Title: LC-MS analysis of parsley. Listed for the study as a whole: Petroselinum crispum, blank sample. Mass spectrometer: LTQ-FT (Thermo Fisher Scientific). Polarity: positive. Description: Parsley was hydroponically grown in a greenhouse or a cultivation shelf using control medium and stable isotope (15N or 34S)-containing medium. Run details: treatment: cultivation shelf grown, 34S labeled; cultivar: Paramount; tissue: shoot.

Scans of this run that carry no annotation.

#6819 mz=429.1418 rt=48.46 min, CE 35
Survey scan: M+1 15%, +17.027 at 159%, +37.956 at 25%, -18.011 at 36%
229.1667 60
238.1226 60
247.3052 77
365.1526 100
367.1123 57
401.3270 33
402.3960 49

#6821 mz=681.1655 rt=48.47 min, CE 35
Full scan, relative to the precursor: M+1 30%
286.0858 10
301.1213 100
463.1676 5
505.2279 3
549.1391 52
595.2193 7

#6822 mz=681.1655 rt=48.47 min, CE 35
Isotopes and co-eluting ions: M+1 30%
286.1360 10
301.1563 100
302.1064 9
463.1304 5
505.1334 4
549.1354 56
550.2446 7
595.0947 8

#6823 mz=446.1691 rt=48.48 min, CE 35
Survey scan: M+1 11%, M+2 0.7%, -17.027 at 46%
144.9090 6
149.0360 3
153.0132 7
172.9723 6
181.0090 56
188.8176 11
193.0746 4
205.0426 100
223.0274 7
230.9660 7
247.0650 59
248.1377 8
266.1511 8
271.1374 9
289.1526 49
307.0275 5
375.0622 18
393.0088 71
411.1017 8
428.9681 16

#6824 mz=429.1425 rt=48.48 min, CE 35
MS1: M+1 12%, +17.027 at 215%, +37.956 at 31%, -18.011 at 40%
324.9172 100
384.9453 81

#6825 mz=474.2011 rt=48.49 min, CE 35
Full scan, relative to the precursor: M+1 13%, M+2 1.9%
180.9844 68
191.0583 20
241.1040 25
247.0817 100
285.2143 62
289.1901 61
307.1022 21
369.1588 35
373.3828 68
393.2201 56
428.7267 26
431.3326 20
455.2462 25
456.3683 71

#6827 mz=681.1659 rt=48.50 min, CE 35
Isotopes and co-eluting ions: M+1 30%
286.1425 9
301.1237 100
302.2422 8
463.1534 5
505.1398 3
549.1393 57
550.1503 7
595.1202 7

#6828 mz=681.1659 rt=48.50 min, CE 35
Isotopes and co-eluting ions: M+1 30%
258.1361 3
286.0782 10
287.0944 8
288.1404 4
301.1311 100
302.1248 81
303.1215 58
464.1183 4
465.1864 7
507.2990 4
549.1577 15
550.1772 40
551.1738 77
596.3458 7
597.1691 10

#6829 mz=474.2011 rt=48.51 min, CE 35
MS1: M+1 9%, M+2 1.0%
145.0507 59
181.1589 100
196.8858 22
203.1056 43
204.8219 51
246.9349 30
289.1517 49
314.1906 33
343.0798 27
346.2689 30
393.2768 66
414.1830 78

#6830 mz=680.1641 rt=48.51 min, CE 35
213.2962 100

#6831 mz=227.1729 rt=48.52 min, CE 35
95.0387 7
153.0622 14
169.0286 16
171.2097 19
181.1246 11
183.9852 22
191.0294 20
199.1183 100
208.7537 29
212.3843 21

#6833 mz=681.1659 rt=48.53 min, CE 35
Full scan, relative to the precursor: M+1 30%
258.1019 3
286.0870 11
287.0971 8
288.1526 3
301.1106 100
302.1491 86
303.1355 42
464.1398 4
465.2474 4
507.1718 3
549.3499 23
550.1621 48
551.1630 49
596.1988 7
597.1173 7

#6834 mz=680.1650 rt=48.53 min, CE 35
464.2795 100
523.0083 26
647.4954 24

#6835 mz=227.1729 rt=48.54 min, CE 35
106.0056 9
133.3047 10
149.0705 14
191.1017 12
199.1223 50
209.1679 100
212.1713 17

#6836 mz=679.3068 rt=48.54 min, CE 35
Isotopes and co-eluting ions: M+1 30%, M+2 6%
371.2884 11
522.3155 70
647.2827 100

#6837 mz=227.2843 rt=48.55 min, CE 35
82.9899 8
92.9773 7
109.0159 7
117.0440 7
135.1186 8
144.1435 11
168.8651 11
171.0851 22
181.1075 16
183.9052 11
185.2152 19
191.2394 11
199.0458 9
209.1437 100
212.2403 32
213.1357 18
213.7651 11

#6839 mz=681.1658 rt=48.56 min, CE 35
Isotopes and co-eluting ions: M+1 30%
286.1093 10
287.1849 7
288.1602 4
301.1248 100
302.1273 85
303.1428 56
464.1866 5
465.2231 5
506.1992 4
507.2129 4
549.2929 19
550.1915 40
551.1890 69
596.3582 7
597.2224 10

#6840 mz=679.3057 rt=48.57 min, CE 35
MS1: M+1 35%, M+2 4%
464.5126 11
490.2489 7
522.2893 64
587.4746 6
629.3543 23
647.2850 100

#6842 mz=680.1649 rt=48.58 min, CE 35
401.1513 7
464.2485 15
490.2991 9
508.0646 12
522.2603 34
629.1558 15
643.0486 8
647.2808 100
661.2900 7

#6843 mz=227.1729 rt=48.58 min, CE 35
126.7976 11
143.1032 17
154.7721 12
163.1262 10
164.6764 14
168.9907 20
171.1816 13
182.7340 15
185.2191 20
194.1667 11
199.0458 100
209.1648 97
212.1104 21

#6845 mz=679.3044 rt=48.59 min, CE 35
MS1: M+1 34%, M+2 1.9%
401.1436 4
464.3116 19
490.3026 11
508.0778 6
522.2224 35
603.2898 4
611.4363 5
619.2986 6
629.2867 10
643.3416 12
647.3398 100

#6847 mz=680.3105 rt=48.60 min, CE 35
464.3777 8
490.3691 9
508.0614 9
522.2280 27
523.4518 4
603.3981 3
611.4407 3
629.3250 6
643.2642 9
647.3131 100
648.4852 11
661.4714 4

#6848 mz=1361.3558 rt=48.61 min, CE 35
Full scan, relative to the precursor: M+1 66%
1240.4440 100

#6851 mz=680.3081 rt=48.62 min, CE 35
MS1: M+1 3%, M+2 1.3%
401.2482 5
464.4189 16
490.2753 9
508.0719 9
522.2748 34
603.4296 5
611.3422 5
619.4866 3
629.4005 10
643.3300 8
647.3202 100
648.3731 14
661.2403 7

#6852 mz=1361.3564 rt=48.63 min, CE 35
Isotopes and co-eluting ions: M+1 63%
1230.0012 100

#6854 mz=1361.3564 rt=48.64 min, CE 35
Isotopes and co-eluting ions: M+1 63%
941.2574 54
991.5946 78
1245.6327 100
1329.5105 48

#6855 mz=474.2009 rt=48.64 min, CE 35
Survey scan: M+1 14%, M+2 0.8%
205.1930 19
246.9612 33
298.2386 21
320.2289 17
321.2760 29
384.3152 22
428.4078 20
431.1534 15
446.1906 100
456.3673 15

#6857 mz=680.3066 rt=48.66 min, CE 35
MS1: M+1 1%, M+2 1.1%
401.2912 4
464.2748 11
490.2434 8
508.2116 8
522.2169 30
603.3049 4
611.2787 4
619.3262 3
629.2752 10
643.3062 8
647.2806 100
648.2859 8
661.2971 4

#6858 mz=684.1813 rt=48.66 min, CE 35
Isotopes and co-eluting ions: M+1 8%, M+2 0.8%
258.1710 3
286.1411 10
287.1150 7
288.2203 8
301.1443 100
302.1743 84
303.1695 73
304.2258 11
464.2231 5
465.2311 6
507.1884 6
549.2039 15
550.3023 34
551.2148 91
552.2309 21
596.4420 5
597.1747 13

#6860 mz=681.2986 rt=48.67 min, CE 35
286.1373 10
301.1441 100
463.1370 5
505.1623 4
549.1542 52
595.1611 7
648.2552 10
